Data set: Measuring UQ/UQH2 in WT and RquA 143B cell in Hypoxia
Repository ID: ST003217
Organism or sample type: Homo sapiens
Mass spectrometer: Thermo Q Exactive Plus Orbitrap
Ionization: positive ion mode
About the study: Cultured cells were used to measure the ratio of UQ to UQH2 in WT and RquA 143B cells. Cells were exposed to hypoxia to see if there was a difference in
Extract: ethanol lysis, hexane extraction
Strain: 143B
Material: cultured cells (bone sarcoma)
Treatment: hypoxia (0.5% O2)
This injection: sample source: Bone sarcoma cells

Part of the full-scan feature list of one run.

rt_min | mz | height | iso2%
9.74 | 746.048 | 7.6e4 | -
9.74 | 606.826 | 5.1e4 | -
9.74 | 875.506 | 1.5e5 | -
9.74 | 821.489 | 1.3e5 | -
9.74 | 868.503 | 1.3e5 | -
9.74 | 738.529 | 1.2e5 | -
9.74 | 869.499 | 1.2e5 | -
9.74 | 913.522 | 1.1e5 | -
9.74 | 856.003 | 8.9e4 | -
9.74 | 850.006 | 8.5e4 | -
9.74 | 605.824 | 7.8e4 | -
9.74 | 741.040 | 7.8e4 | -
9.74 | 626.619 | 5.7e4 | -
9.75 | 881.514 | 1.4e5 | -
9.75 | 918.701 | 8.3e4 | -
9.75 | 661.380 | 7.8e4 | -
9.75 | 744.060 | 6.2e4 | -
9.75 | 942.479 | 1.2e5 | -
9.75 | 613.618 | 7.3e4 | -
9.75 | 606.323 | 5.6e4 | -
9.75 | 787.056 | 1.6e5 | -
9.75 | 866.664 | 1.3e5 | -
9.75 | 792.045 | 1.1e5 | -
9.75 | 660.881 | 9.9e4 | -
9.75 | 659.878 | 6.1e4 | -
9.76 | 847.492 | 1.3e5 | -
9.76 | 729.576 | 1.0e5 | -
9.76 | 765.044 | 9.8e4 | -
9.76 | 752.044 | 6.8e4 | -
9.76 | 897.715 | 5.7e4 | -
9.76 | 849.676 | 1.1e5 | -
9.76 | 861.484 | 1.0e5 | -
9.76 | 863.650 | 9.9e4 | -
9.76 | 885.523 | 9.9e4 | -
9.76 | 803.513 | 1.2e5 | -
9.76 | 807.063 | 1.2e5 | -
9.76 | 723.512 | 1.1e5 | -
9.76 | 820.063 | 8.9e4 | -
9.76 | 867.500 | 7.0e4 | -
9.76 | 877.510 | 9.4e4 | -
9.76 | 875.520 | 9.1e4 | -
9.76 | 901.513 | 5.6e4 | -
9.77 | 777.046 | 7.4e4 | -
9.77 | 606.327 | 7.2e4 | -
9.77 | 848.017 | 6.0e4 | -
9.77 | 737.546 | 6.7e4 | -
9.77 | 747.328 | 4.5e4 | -
9.77 | 802.059 | 8.8e4 | -
9.77 | 864.511 | 6.7e4 | -
9.77 | 747.038 | 3.7e4 | -
9.77 | 846.503 | 1.0e5 | -
9.77 | 607.500 | 9.3e4 | -
9.77 | 813.059 | 5.6e4 | -
9.77 | 780.047 | 7.9e4 | -
9.77 | 819.066 | 7.1e4 | -
9.78 | 887.522 | 1.1e5 | -
9.78 | 849.661 | 1.1e5 | -
9.78 | 891.517 | 7.2e4 | -
9.78 | 746.065 | 4.0e4 | -
9.78 | 871.530 | 4.0e4 | -
9.78 | 802.071 | 6.8e4 | -
9.78 | 878.700 | 4.8e4 | -
9.78 | 741.037 | 4.6e4 | -
9.78 | 760.051 | 8.5e4 | -
9.78 | 863.660 | 8.1e4 | -
9.78 | 616.639 | 5.2e4 | -
9.78 | 868.529 | 4.6e4 | -
9.78 | 816.052 | 4.2e4 | -
9.78 | 615.630 | 7.2e4 | -
9.78 | 801.059 | 6.8e4 | -
9.78 | 803.056 | 4.9e4 | -
9.78 | 605.329 | 4.6e4 | -
9.79 | 786.054 | 7.3e4 | -
9.79 | 888.521 | 6.9e4 | -
9.79 | 766.067 | 6.5e4 | -
9.79 | 807.058 | 6.1e4 | -
9.79 | 887.532 | 6.6e4 | -
9.79 | 901.515 | 5.3e4 | -
9.79 | 863.499 | 5.2e4 | -
9.79 | 880.510 | 5.1e4 | -
9.79 | 829.699 | 1.2e5 | -
9.79 | 777.662 | 9.7e4 | -
9.79 | 787.062 | 7.9e4 | -
9.79 | 797.052 | 7.0e4 | -
9.79 | 632.639 | 7.0e4 | -
9.79 | 631.564 | 5.1e4 | -
9.79 | 897.711 | 5.0e4 | -
9.79 | 872.529 | 4.4e4 | -
9.79 | 824.488 | 4.1e4 | -
9.79 | 729.576 | 8.8e4 | -
9.79 | 739.529 | 4.8e4 | -
9.79 | 846.507 | 5.7e4 | -
9.79 | 830.690 | 4.4e4 | -
9.80 | 805.570 | 1.0e5 | -
9.80 | 757.577 | 6.6e4 | -
9.80 | 794.062 | 5.3e4 | -
9.80 | 866.506 | 5.1e4 | -
9.80 | 885.552 | 9.9e4 | -
9.80 | 881.508 | 4.1e4 | -
9.80 | 886.532 | 6.0e4 | -
9.80 | 785.053 | 5.4e4 | -
9.80 | 874.496 | 5.6e4 | -
9.80 | 782.040 | 5.2e4 | -
9.80 | 839.483 | 5.0e4 | -
9.80 | 799.062 | 3.9e4 | -
9.81 | 848.649 | 1.5e5 | -
9.81 | 877.507 | 5.9e4 | -
9.81 | 853.496 | 5.4e4 | -
9.81 | 876.508 | 5.4e4 | -
9.81 | 830.680 | 4.6e4 | -
9.81 | 659.881 | 4.1e4 | -
9.81 | 715.542 | 3.7e4 | -
9.81 | 841.728 | 1.0e5 | -
9.81 | 866.665 | 9.8e4 | -
9.81 | 879.506 | 6.1e4 | -
9.81 | 847.651 | 3.9e4 | -
9.81 | 844.486 | 4.6e4 | -
9.81 | 864.494 | 4.6e4 | -
9.81 | 866.493 | 4.1e4 | -
9.81 | 769.050 | 4.0e4 | -
9.81 | 847.495 | 5.0e4 | -
9.82 | 879.514 | 6.0e4 | -
9.82 | 655.568 | 4.4e4 | -
9.82 | 798.054 | 3.7e4 | -
9.82 | 869.687 | 3.7e4 | -
9.82 | 846.508 | 4.3e4 | -
9.82 | 848.485 | 5.7e4 | -
9.82 | 845.488 | 4.2e4 | -
9.83 | 841.701 | 7.7e4 | -
9.83 | 842.687 | 1.3e5 | -
9.83 | 782.048 | 4.3e4 | -
9.83 | 846.654 | 6.0e4 | -
9.83 | 856.440 | 5.5e4 | -
9.83 | 902.528 | 5.1e4 | -
9.84 | 876.500 | 7.9e4 | -
9.84 | 604.538 | 7.7e4 | -
9.84 | 631.556 | 5.0e4 | -
9.84 | 807.597 | 1.2e5 | -
9.84 | 863.652 | 5.6e4 | -
9.84 | 795.056 | 4.1e4 | -
9.84 | 754.040 | 3.9e4 | -
9.85 | 808.467 | 4.4e4 | -
9.85 | 875.489 | 4.0e4 | -
9.85 | 852.491 | 6.5e4 | -
9.85 | 774.058 | 5.4e4 | -
9.85 | 755.569 | 7.0e4 | -
9.85 | 795.491 | 4.9e4 | -
9.86 | 836.501 | 1.0e5 | -
9.86 | 857.448 | 3.9e4 | -
9.86 | 804.681 | 3.9e4 | -
9.86 | 659.379 | 6.8e4 | -
9.86 | 886.534 | 4.5e4 | -
9.86 | 858.476 | 4.5e4 | -
9.86 | 856.423 | 6.8e4 | -
9.86 | 862.473 | 5.3e4 | -
9.86 | 830.689 | 3.8e4 | -
9.86 | 756.583 | 1.0e5 | -
9.86 | 805.560 | 6.5e4 | -
9.87 | 866.665 | 6.6e4 | -
9.87 | 887.551 | 6.2e4 | -
9.87 | 839.493 | 4.3e4 | -
9.87 | 887.538 | 7.3e4 | -
9.87 | 862.497 | 5.2e4 | 101
9.87 | 888.528 | 4.6e4 | -
9.87 | 841.700 | 6.3e4 | -
9.87 | 859.511 | 4.4e4 | -
9.87 | 784.037 | 4.1e4 | -
9.88 | 877.507 | 4.2e4 | -
9.88 | 757.574 | 4.5e4 | -
9.88 | 781.052 | 5.3e4 | -
9.88 | 884.505 | 4.7e4 | -
9.88 | 729.570 | 4.0e4 | -
9.89 | 804.552 | 7.1e4 | -
9.89 | 767.049 | 3.9e4 | -
9.89 | 841.723 | 6.9e4 | -
9.89 | 876.503 | 5.6e4 | -
9.90 | 840.670 | 8.1e4 | -
9.90 | 718.314 | 4.1e4 | -
9.90 | 757.560 | 4.6e4 | -
9.90 | 886.519 | 5.8e4 | -
9.90 | 900.497 | 4.8e4 | -
9.90 | 866.668 | 6.4e4 | -
9.90 | 846.508 | 5.8e4 | 75
9.90 | 862.499 | 4.5e4 | -
9.90 | 787.057 | 3.7e4 | -
9.90 | 787.070 | 4.1e4 | -
9.91 | 632.647 | 4.9e4 | -
9.91 | 756.575 | 9.1e4 | -
9.91 | 858.474 | 3.9e4 | -
9.91 | 887.543 | 5.1e4 | -
9.91 | 737.567 | 3.9e4 | -
9.91 | 824.464 | 4.0e4 | -
9.92 | 794.061 | 3.7e4 | -
9.93 | 777.656 | 6.9e4 | -
9.93 | 795.061 | 4.1e4 | -
9.93 | 773.060 | 3.8e4 | -
9.93 | 866.681 | 5.4e4 | -
9.94 | 864.651 | 8.6e4 | -
9.94 | 756.572 | 9.2e4 | -
9.94 | 846.505 | 6.3e4 | -
9.94 | 787.068 | 3.8e4 | -
9.95 | 737.575 | 4.3e4 | -
9.95 | 782.047 | 3.7e4 | -
9.95 | 866.664 | 5.0e4 | -
9.96 | 846.653 | 4.3e4 | -
9.96 | 849.662 | 4.8e4 | -
9.96 | 901.514 | 4.0e4 | -
9.96 | 888.535 | 3.9e4 | -
9.97 | 859.507 | 4.0e4 | -
9.98 | 756.579 | 9.8e4 | -
